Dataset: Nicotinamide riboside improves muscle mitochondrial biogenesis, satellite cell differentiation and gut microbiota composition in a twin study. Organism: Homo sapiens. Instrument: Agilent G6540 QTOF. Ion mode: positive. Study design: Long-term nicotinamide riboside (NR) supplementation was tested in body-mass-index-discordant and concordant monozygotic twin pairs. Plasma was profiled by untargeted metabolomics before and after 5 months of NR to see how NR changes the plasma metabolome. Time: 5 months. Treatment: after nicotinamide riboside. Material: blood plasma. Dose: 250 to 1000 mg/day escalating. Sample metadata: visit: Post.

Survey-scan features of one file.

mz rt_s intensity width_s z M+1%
146.118 167 4.5e2 7 - -
344.228 167 4.1e2 14 - -
760.576 167 3.8e2 5 - -
336.314 168 8.6e2 13 - -
114.091 168 5.2e2 8 - -
490.206 168 5.0e2 7 - -
137.046 168 4.4e2 2 - -
498.401 168 3.9e2 10 - -
484.406 168 3.8e2 13 - -
227.171 169 9.4e2 5 - -
164.128 169 9.1e2 4 - -
428.336 169 9.0e2 19 - -
311.314 169 1.1e3 29 - -
90.935 169 6.7e2 5 - -
158.067 169 6.5e2 13 - -
195.150 169 5.1e2 9 - -
266.173 169 4.9e2 13 - -
80.948 169 3.8e2 16 - -
158.118 170 1.8e3 5 - -
931.528 170 5.7e2 6 1 53
312.160 170 5.5e2 12 - -
625.521 170 4.7e2 7 - -
645.499 170 3.8e2 5 - -
364.145 170 3.8e2 7 - -
909.546 170 2.1e3 5 1 56
887.564 170 8.4e2 5 1 45
319.284 170 5.1e2 7 - -
167.073 170 4.8e2 4 - -
265.116 170 4.5e2 13 - -
251.185 170 4.3e2 19 - -
276.195 171 1.1e3 29 - -
158.963 171 8.4e2 23 - -
199.128 171 8.3e2 12 - -
282.279 171 7.9e2 18 - -
398.371 171 4.2e2 6 - -
242.221 172 8.6e2 18 - -
263.110 172 5.5e2 6 - -
626.521 172 3.9e2 4 - -
429.340 172 3.9e2 7 - -
157.170 172 3.8e2 23 - -
180.102 172 1.1e3 5 - -
601.475 172 4.9e2 5 - -
440.376 172 4.5e2 6 - -
339.345 173 1.7e3 103 - -
234.097 173 4.9e2 9 - -
288.086 173 4.2e2 9 - -
199.132 174 8.1e2 7 - -
195.184 174 5.3e2 28 - -
142.097 174 5.3e2 21 - -
601.470 174 4.9e2 48 - -
325.203 174 4.4e2 12 - -
239.149 174 9.8e2 7 - -
227.174 175 1.4e3 47 - -
272.233 175 6.5e2 31 - -
408.331 175 4.5e2 6 - -
290.286 175 4.3e2 8 - -
408.177 175 4.0e2 4 - -
382.378 175 1.0e3 3 - -
168.122 175 9.2e2 12 - -
280.241 175 3.8e2 5 - -
409.371 176 9.1e2 22 - -
139.049 176 6.4e2 6 - -
166.087 176 5.2e2 10 - -
218.076 176 3.9e2 7 - -
243.134 177 6.8e2 12 - -
428.383 177 6.3e2 15 - -
406.201 177 4.0e2 5 - -
599.504 177 1.2e3 5 1 51
322.284 177 6.8e2 18 - -
237.232 177 5.9e2 9 - -
200.165 177 4.5e2 10 - -
174.123 177 4.5e2 13 - -
209.164 177 4.1e2 7 - -
223.216 177 3.9e2 10 - -
251.184 178 6.6e2 10 - -
145.133 178 5.1e2 4 - -
280.237 178 4.3e2 11 - -
126.109 178 4.0e2 4 - -
882.514 178 4.0e2 4 - -
227.154 178 9.1e2 8 - -
351.325 178 5.8e2 4 - -
679.509 178 4.9e2 26 - -
629.547 178 4.5e2 7 - -
146.117 178 4.3e2 4 - -
162.128 179 5.4e2 10 - -
244.191 180 1.2e3 72 - -
229.198 180 5.7e2 14 - -
312.157 180 4.7e2 7 - -
208.169 180 4.1e2 5 - -
344.229 180 3.8e2 6 - -
181.134 180 8.3e2 6 - -
210.160 180 6.7e2 45 - -
208.135 181 5.3e2 12 - -
386.120 181 4.5e2 4 - -
111.091 181 4.1e2 7 - -
222.112 181 4.0e2 6 - -
197.129 181 7.8e2 4 - -
615.486 181 6.3e2 80 - -
289.292 181 6.3e2 5 - -
352.323 181 5.9e2 5 - -
372.274 181 4.4e2 29 - -
145.984 182 7.9e2 4 - -
282.278 182 7.6e2 10 - -
193.141 182 6.4e2 4 - -
181.169 182 5.1e2 9 - -
114.091 182 3.7e2 12 - -
199.129 183 9.1e2 10 - -
123.055 183 3.8e2 4 - -
133.085 183 3.7e2 5 - -
336.316 183 1.1e3 10 - -
174.125 183 5.2e2 9 - -
256.174 183 4.9e2 7 - -
288.226 183 4.6e2 12 - -
498.399 183 4.2e2 10 - -
378.324 184 6.4e2 26 - -
440.379 184 5.6e2 9 - -
199.180 184 4.5e2 2 - -
251.186 184 4.4e2 12 - -
243.208 184 3.9e2 9 - -
187.057 184 3.8e2 4 - -
472.374 184 3.7e2 26 - -
231.170 185 1.1e3 6 - -
386.125 185 6.1e2 15 - -
234.221 185 6.9e2 7 - -
322.287 185 6.8e2 6 - -
601.520 185 5.8e2 5 - -
300.202 185 5.2e2 17 - -
885.548 185 4.6e2 4 - -
172.099 186 4.8e2 6 - -
213.196 186 4.4e2 18 - -
688.519 186 4.3e2 35 - -
603.532 186 1.1e3 4 - -
181.134 186 5.7e2 6 - -
237.234 186 5.7e2 16 - -
520.336 186 4.0e2 7 - -
316.320 187 7.8e2 13 - -
283.175 187 5.7e2 16 - -
262.253 187 4.7e2 20 - -
542.429 187 3.9e2 9 - -
186.125 187 3.8e2 7 - -
114.054 188 1.2e3 14 - -
391.342 188 6.7e2 43 - -
125.937 188 5.5e2 5 - -
365.346 188 5.4e2 7 - -
139.049 188 5.0e2 5 - -
484.399 188 4.0e2 10 - -
212.143 188 9.6e2 12 - -
86.908 189 1.3e3 4 - -
226.178 189 6.7e2 5 - -
659.512 189 6.6e2 18 - -
285.300 189 5.4e2 6 - -
347.314 189 4.4e2 21 - -
334.137 189 4.4e2 7 - -
428.336 189 8.3e2 20 - -
322.284 189 5.8e2 6 - -
206.191 189 4.4e2 12 - -
408.181 189 3.9e2 5 - -
629.500 189 3.7e2 6 - -
214.182 190 5.8e2 16 - -
289.295 190 5.1e2 16 - -
708.494 190 4.8e2 7 - -
272.236 190 3.9e2 3 - -
308.295 191 1.7e3 32 - -
658.509 191 1.2e3 32 - -
213.142 191 5.0e2 5 - -
251.154 191 4.6e2 12 - -
129.102 191 8.7e2 11 - -
708.501 191 3.9e2 10 - -
282.280 192 6.7e2 12 - -
577.520 192 4.6e2 5 - -
114.091 192 4.5e2 7 - -
453.397 192 8.9e2 16 - -
336.310 192 8.3e2 6 - -
156.113 192 6.7e2 8 - -
300.201 192 5.3e2 6 - -
242.223 192 5.2e2 23 - -
60.080 192 5.0e2 5 - -
381.340 193 6.8e2 15 - -
208.135 193 4.7e2 6 - -
193.142 193 4.6e2 12 - -
223.217 193 4.5e2 9 - -
391.344 193 4.4e2 6 - -
226.105 193 4.3e2 4 - -
144.102 194 2.1e3 5 - -
363.310 194 7.0e2 13 - -
422.346 194 3.9e2 4 - -
203.066 194 5.7e2 6 - -
576.503 194 4.1e2 8 - -
365.344 194 4.1e2 6 - -
280.239 194 3.8e2 4 - -
285.297 195 7.5e2 4 - -
707.490 195 7.3e2 78 - -
90.935 196 4.1e2 11 - -
281.091 196 4.1e2 12 - -
358.835 196 1.4e3 2 - -
189.053 196 1.1e3 6 - -
422.303 196 9.8e2 5 - -
266.152 196 9.5e2 5 - -
274.874 196 9.5e2 2 - -
466.292 196 6.1e2 6 - -
